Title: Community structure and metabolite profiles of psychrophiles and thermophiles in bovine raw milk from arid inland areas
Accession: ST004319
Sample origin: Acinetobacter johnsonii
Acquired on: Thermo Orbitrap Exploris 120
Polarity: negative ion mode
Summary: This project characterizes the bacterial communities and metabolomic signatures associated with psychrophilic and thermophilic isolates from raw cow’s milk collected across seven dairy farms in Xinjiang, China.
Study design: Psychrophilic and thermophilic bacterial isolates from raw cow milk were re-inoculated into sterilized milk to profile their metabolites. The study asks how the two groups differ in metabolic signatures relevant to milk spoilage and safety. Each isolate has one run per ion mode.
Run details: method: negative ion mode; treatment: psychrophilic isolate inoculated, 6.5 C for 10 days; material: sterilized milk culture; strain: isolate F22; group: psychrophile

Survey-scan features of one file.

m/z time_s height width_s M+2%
130.9841 155 5.9e4 41 -
126.0313 155 1.1e4 9 -
101.0248 155 9.9e4 12 -
122.0252 155 4.3e4 16 -
140.9865 157 1.0e4 11 -
289.9387 164 2.9e4 153 -
195.9145 165 1.1e4 14 -
173.0558 166 9.7e3 4 -
101.0247 167 9.5e4 1 -
174.9605 167 1.2e4 3 -
130.0878 167 5.8e4 45 -
616.8469 167 1.5e4 35 -
173.0559 168 1.0e4 5 -
570.8537 168 1.3e4 88 -
194.9248 169 1.3e4 57 -
101.0248 170 9.3e4 6 -
178.9494 171 2.0e4 101 -
140.9865 171 1.4e4 28 -
176.9608 172 1.3e4 54 -
112.9866 175 4.8e4 2 -
122.0252 176 4.0e4 13 -
486.8845 177 1.4e4 88 -
173.0558 177 9.6e3 5 -
288.9374 179 1.6e5 194 -
304.9150 180 1.0e5 118 -
101.0248 180 8.9e4 5 -
632.8248 180 1.5e4 68 -
111.0204 181 4.5e4 1 -
126.0313 181 1.2e4 10 -
101.0248 181 9.1e4 8 -
146.9616 182 7.5e4 197 -
116.0721 182 3.2e4 68 -
175.9600 183 3.0e4 107 -
195.9143 185 1.2e4 16 -
438.8643 185 1.4e4 86 -
101.0248 190 9.2e4 7 -
434.8731 191 2.8e4 81 -
122.0252 191 4.3e4 14 -
502.8649 192 1.3e4 90 -
574.9389 192 1.3e4 92 -
420.8917 194 1.6e4 109 -
182.0464 196 9.9e4 30 -
101.0248 196 8.9e4 2 -
419.8971 196 1.5e4 78 -
240.0440 196 1.2e4 4 -
301.0000 197 2.7e4 25 -
140.9865 197 1.1e4 7 -
418.8955 198 7.1e4 99 -
101.0248 199 9.2e4 5 -
194.9248 199 1.2e4 13 -
122.0251 200 3.9e4 2 -
118.9273 201 2.4e4 17 -
213.9644 201 1.1e4 4 -
195.9143 202 1.1e4 12 -
308.9070 202 1.2e4 82 -
101.0248 203 9.6e4 2 -
122.0251 203 4.0e4 2 -
518.8437 203 1.1e4 14 -
111.0204 204 5.4e4 27 -
436.8682 204 2.3e4 87 -
114.9345 205 4.1e4 29 -
192.9294 205 2.7e4 142 -
101.0248 205 8.9e4 3 -
130.0878 207 5.9e4 18 -
130.9841 207 5.0e4 51 -
148.9193 208 1.3e4 56 -
209.0825 208 1.2e4 15 -
229.1453 209 2.3e4 4 -
452.8461 209 1.5e4 57 -
101.0248 210 9.0e4 6 -
122.0252 210 4.3e4 19 -
322.8878 211 2.9e4 122 -
195.9143 211 1.1e4 7 -
290.9344 211 2.6e4 157 -
126.0313 212 1.1e4 29 -
102.9340 212 1.9e4 108 -
195.9138 213 9.8e3 17 -
179.0354 214 1.1e4 28 -
101.0248 215 8.8e4 2 -
146.9239 215 3.1e4 127 -
183.1032 216 1.5e4 26 -
586.8313 216 1.0e4 63 -
126.0313 216 1.1e4 10 -
101.0248 217 9.1e4 6 -
194.9248 217 1.3e4 13 -
195.9141 217 1.1e4 23 -
173.0558 217 1.1e4 3 -
374.9229 218 1.1e4 27 -
111.0204 219 5.0e4 9 -
244.9982 220 1.3e4 15 -
194.9245 220 1.2e4 3 -
324.8832 220 1.3e4 84 -
306.9102 221 1.6e4 89 -
213.9644 222 9.8e3 11 -
460.9576 223 1.7e4 100 -
101.0248 224 8.8e4 5 -
309.1024 224 3.3e4 3 -
168.9899 224 2.4e4 2 -
212.9799 224 1.8e4 2 -
421.1377 224 1.8e4 5 -
173.0559 224 1.0e4 6 -
542.0356 225 1.1e4 5 -
375.1320 225 1.1e4 5 -
276.9199 225 1.5e4 82 -
207.0127 226 6.0e4 2 7
130.0878 227 6.3e4 22 -
194.9891 227 1.3e4 12 -
174.9604 227 1.1e4 6 -
213.0159 228 1.7e4 2 -
122.0252 228 4.2e4 4 -
227.0391 228 2.5e4 2 -
129.0561 229 9.4e4 12 -
173.0557 229 1.1e4 2 -
466.0298 229 1.0e4 13 -
417.2142 229 9.7e3 2 -
213.0262 230 3.0e4 28 -
121.0299 230 5.8e4 5 9
356.8926 230 1.1e4 20 -
129.0561 231 9.0e4 2 -
114.9345 231 5.4e4 23 -
225.1140 231 1.4e4 12 -
122.0252 231 4.8e4 13 -
183.0053 231 4.2e4 11 -
242.9893 231 1.4e4 4 -
173.0558 231 9.6e3 2 -
361.1513 232 1.3e4 4 -
378.8917 232 1.1e4 4 -
319.1344 232 1.9e4 7 -
355.1109 232 9.7e3 8 -
103.0405 232 1.9e4 8 -
114.9864 233 1.3e4 3 -
166.0515 233 2.0e4 5 -
182.0101 233 5.0e4 15 -
376.8582 233 1.3e4 26 -
450.9959 234 3.8e4 5 -
372.9024 234 1.7e4 55 -
195.9139 234 1.2e4 14 -
130.0878 235 6.2e4 4 -
275.0546 235 1.5e4 8 -
169.0875 235 1.4e4 11 -
211.0990 235 2.6e4 11 -
341.0743 235 5.2e4 2 -
221.0825 236 4.0e4 4 -
101.0248 236 8.8e4 2 -
311.1985 236 3.5e4 3 -
228.1612 237 2.5e4 3 -
470.1364 237 1.5e4 4 -
223.0981 237 1.4e4 4 -
111.0204 238 5.4e4 5 -
313.2143 238 1.0e4 3 -
243.1609 238 6.1e4 3 -
455.1504 238 3.4e4 3 -
309.1022 239 1.6e4 2 -
195.9140 239 1.2e4 14 -
100.9340 240 5.9e4 24 -
431.2297 240 2.1e4 3 -
457.1665 240 1.4e4 3 -
357.2405 240 1.3e5 3 -
101.0248 240 9.8e4 4 -
315.1824 241 1.8e4 4 -
233.9865 242 1.2e4 3 -
383.0310 242 1.3e4 3 -
549.1063 242 1.7e4 2 -
129.0561 243 9.9e4 14 -
187.9060 243 1.2e4 9 -
143.9161 243 1.6e5 191 -
261.9514 243 1.4e4 2 -
197.0097 243 1.1e4 9 -
259.9557 243 8.8e4 2 -
116.9343 243 9.7e3 3 -
197.0209 244 2.1e4 9 -
227.1296 245 2.5e4 9 -
341.0743 245 2.0e4 2 -
337.7975 245 1.2e4 17 -
274.9967 245 1.0e4 8 -
122.0251 246 4.6e4 11 -
135.0456 246 3.7e4 3 -
253.1454 246 1.5e4 7 -
195.9148 246 1.1e4 4 -
213.1502 246 2.0e4 2 -
257.1401 246 1.7e4 3 -
209.0823 247 1.2e4 11 -
570.8533 247 9.6e3 8 -
401.0889 247 4.1e4 2 -
215.1294 247 1.2e4 10 -
173.1187 247 1.0e4 27 -
395.0721 248 1.4e4 3 -
145.0147 248 1.1e4 17 -
238.0840 248 1.1e4 18 -
117.9291 248 1.7e5 39 -
211.1346 248 1.6e4 7 -
271.1208 248 5.5e4 3 -
173.0359 248 9.6e3 5 -
447.1884 249 4.6e4 2 -
241.0548 249 3.1e4 2 -
189.0775 249 1.0e4 4 -
111.0204 249 6.0e4 6 -
512.9679 249 1.2e4 25 -
196.0256 249 3.0e4 4 -
129.0561 250 1.1e5 5 -
194.8970 250 2.0e4 25 -
195.9135 250 1.2e4 14 -
469.0012 250 1.1e4 9 -
414.2145 250 3.1e4 2 -
272.1050 250 1.1e4 6 -
114.9891 250 1.1e4 24 -
123.9025 251 7.7e4 23 -
173.0558 251 1.3e4 17 -
194.9181 251 2.4e4 48 -
204.9470 251 1.5e4 3 -
310.9905 251 1.3e4 7 -
195.9131 251 1.3e4 7 -
206.9442 251 1.1e4 5 -
129.0561 252 9.5e4 2 -
244.9861 252 1.6e5 6 -
180.9898 252 6.1e4 6 -
174.0566 252 1.1e4 2 -
508.9553 252 9.8e3 9 -
458.8887 252 1.0e4 30 -
172.0985 252 1.0e4 26 -
243.1610 253 2.4e4 5 -
129.0561 253 1.0e5 4 -
100.9340 253 1.0e5 13 -
342.1023 253 1.8e4 2 -
101.0248 253 1.0e5 6 -
240.9948 253 2.3e4 3 -
193.1004 254 5.3e4 2 -
167.0355 254 9.6e3 38 -
239.1297 254 1.1e5 2 -
310.9990 254 5.5e4 3 -
195.1396 254 4.3e4 2 -
365.9383 254 3.7e4 3 -
312.9950 254 2.0e4 2 -
422.0555 254 1.1e4 3 -
283.9791 254 1.0e4 2 -
111.0204 255 5.8e4 11 -
199.0982 255 1.5e4 12 -
318.9057 255 1.1e4 2 -
100.9340 255 7.6e4 3 -
122.0252 255 4.5e4 6 -
343.1408 255 2.0e4 2 -
126.0313 255 1.3e4 20 -
316.9088 255 1.1e4 2 -
116.9341 255 1.1e4 6 -
233.1554 255 1.0e4 6 -
209.1553 255 1.4e4 6 -
224.0571 255 1.3e4 3 -
295.8404 255 1.0e4 4 -
101.0248 256 1.1e5 2 -
257.1766 256 3.4e4 4 -
221.0826 257 2.6e4 3 -
339.2297 257 1.2e5 2 -
236.0969 257 5.6e4 2 -
439.1557 257 1.6e4 2 -
193.0912 258 1.1e4 2 -
230.9869 258 4.1e4 3 -
341.1098 258 9.8e3 19 -
101.0248 259 1.1e5 3 -
253.1453 259 4.2e4 3 -
294.9831 259 2.7e4 3 -
341.2456 259 2.2e4 2 -
193.0872 259 1.7e4 2 -
106.0415 259 2.1e4 4 -
271.1559 259 1.1e4 37 -
204.9471 259 1.1e4 3 -
241.1452 260 2.0e4 7 -
102.9339 260 1.3e4 2 -
187.1345 260 1.6e4 5 -
329.2343 261 2.9e4 4 -
459.0847 261 3.0e4 2 -
291.9280 261 1.3e4 2 -
533.2257 262 4.2e4 3 -
101.0248 263 1.1e5 4 -
201.0774 263 1.1e4 5 -
303.1458 263 1.2e5 2 -
185.0824 263 8.2e4 3 -
403.0712 263 2.8e4 2 -
157.0874 263 2.1e4 3 -
294.9831 264 3.4e4 3 -
465.9531 264 9.6e3 2 -
129.0561 264 8.1e4 9 -
180.0319 264 2.1e4 4 -
238.0728 264 1.3e4 2 -
111.0204 264 6.7e4 113 -
116.0721 264 5.7e4 48 -
230.9868 264 2.6e4 5 -
194.8971 264 1.7e4 8 -
227.1658 265 1.6e4 2 -
105.0197 265 1.3e4 26 -
334.0512 265 8.5e4 27 -
116.9343 266 1.0e4 4 -
335.0467 266 5.5e4 24 -
123.9024 266 5.2e4 2 -
101.0248 266 1.1e5 6 -
277.1452 266 1.2e4 3 -
490.9451 266 1.1e4 8 -
281.1419 266 9.9e3 8 -
417.0033 267 2.0e4 20 -
185.1188 267 1.3e4 21 -
173.9579 267 1.2e4 12 -
583.3623 267 6.5e4 6 -
388.9678 267 2.6e4 15 -
257.1401 267 1.9e4 2 -
351.0413 267 1.8e4 12 -
352.0376 267 1.2e4 5 -
345.0845 268 2.4e4 2 -
225.1502 268 2.1e4 2 -
211.0469 268 1.5e4 8 -
464.9484 268 1.3e4 15 -
406.9787 268 1.1e4 10 -
144.0459 268 7.0e4 3 -
289.0417 268 4.7e4 23 -
201.1502 268 1.6e4 2 -
269.1403 268 1.1e4 7 -
151.0617 268 1.1e4 19 -
423.0073 268 1.1e4 6 -
295.1561 268 2.0e4 2 -
221.0825 268 1.7e4 4 -
484.9781 268 1.5e4 10 -
344.2195 268 1.4e4 2 -
389.9708 268 1.0e4 14 -
189.0410 268 9.9e3 4 -
350.0409 269 8.2e4 16 -
124.0408 269 4.3e4 337 -
324.0220 269 3.3e4 16 -
223.0291 269 2.5e4 4 -
370.9962 269 1.0e4 9 -
327.0159 269 9.6e3 11 -
288.0447 269 6.3e4 26 -
404.9812 269 5.2e4 16 -
387.9712 269 4.9e4 13 -
461.0985 269 2.8e4 26 -
252.0740 269 1.6e4 2 -
343.2133 269 1.5e4 4 -
325.0189 269 9.3e4 13 -
213.1137 269 1.3e4 6 -
241.0400 269 1.0e4 3 -
355.0205 269 3.1e4 24 -
267.1609 269 1.2e4 9 -
304.0660 269 1.1e4 2 -
386.9706 270 1.5e5 16 -
213.0563 270 3.6e4 4 -
219.9845 270 1.7e4 4 -
236.9798 271 4.9e4 7 -
405.9817 271 1.6e4 10 -
102.9339 271 1.5e4 11 -
238.0728 271 1.1e4 7 -
273.0448 271 2.1e4 2 -
326.0195 271 1.5e4 11 -
539.1494 271 1.2e4 2 -
100.9340 271 1.3e5 15 -
130.0878 271 9.1e4 11 -
344.9798 271 4.1e4 2 -
280.9839 271 2.5e4 3 -
201.1138 271 1.4e4 40 -
462.1001 271 1.1e4 9 -
523.0976 272 4.8e4 2 -
226.0657 272 1.1e4 20 -
129.0561 272 9.7e4 9 -
327.2187 272 2.1e4 7 -
354.9581 272 1.7e4 31 -
352.9574 272 1.3e4 7 -
177.0561 272 1.1e4 9 -
309.1718 273 2.6e4 3 -
285.1353 273 2.6e4 5 -
241.1452 273 2.4e4 5 -
279.1610 273 1.5e4 3 -
211.0621 273 1.3e4 5 -
274.9573 273 1.1e4 3 -
512.9680 273 1.0e4 15 -
226.9666 273 2.6e4 49 -
182.9891 273 2.5e4 10 -
102.9337 273 1.6e4 2 -
271.1924 274 3.7e4 3 -
619.2629 274 6.4e4 2 -
100.9340 274 1.5e5 3 -
329.2343 274 3.5e4 6 -
163.0406 274 1.3e4 5 -
241.0729 275 1.4e4 5 -
187.1093 275 1.2e4 14 -
102.9339 275 1.5e4 3 -
314.8625 275 1.2e4 14 -
151.0405 275 8.4e4 3 -
179.0354 275 2.2e4 3 -
379.0773 275 1.5e4 2 -
201.1502 275 1.3e4 2 -
448.1390 275 1.1e4 7 -
269.0861 276 4.4e4 2 -
382.9891 276 1.2e4 10 -
263.0576 276 9.7e3 1 -
129.0561 276 1.0e5 2 -
305.0168 276 1.7e4 2 -
316.0237 276 1.2e4 33 -
303.0044 277 2.3e4 49 -
180.9897 277 1.2e4 8 -
246.9059 277 1.6e4 2 -
149.0470 277 1.3e4 8 -
239.9135 277 1.2e4 6 -
309.2081 277 1.1e4 3 -
301.0363 277 1.0e4 3 -
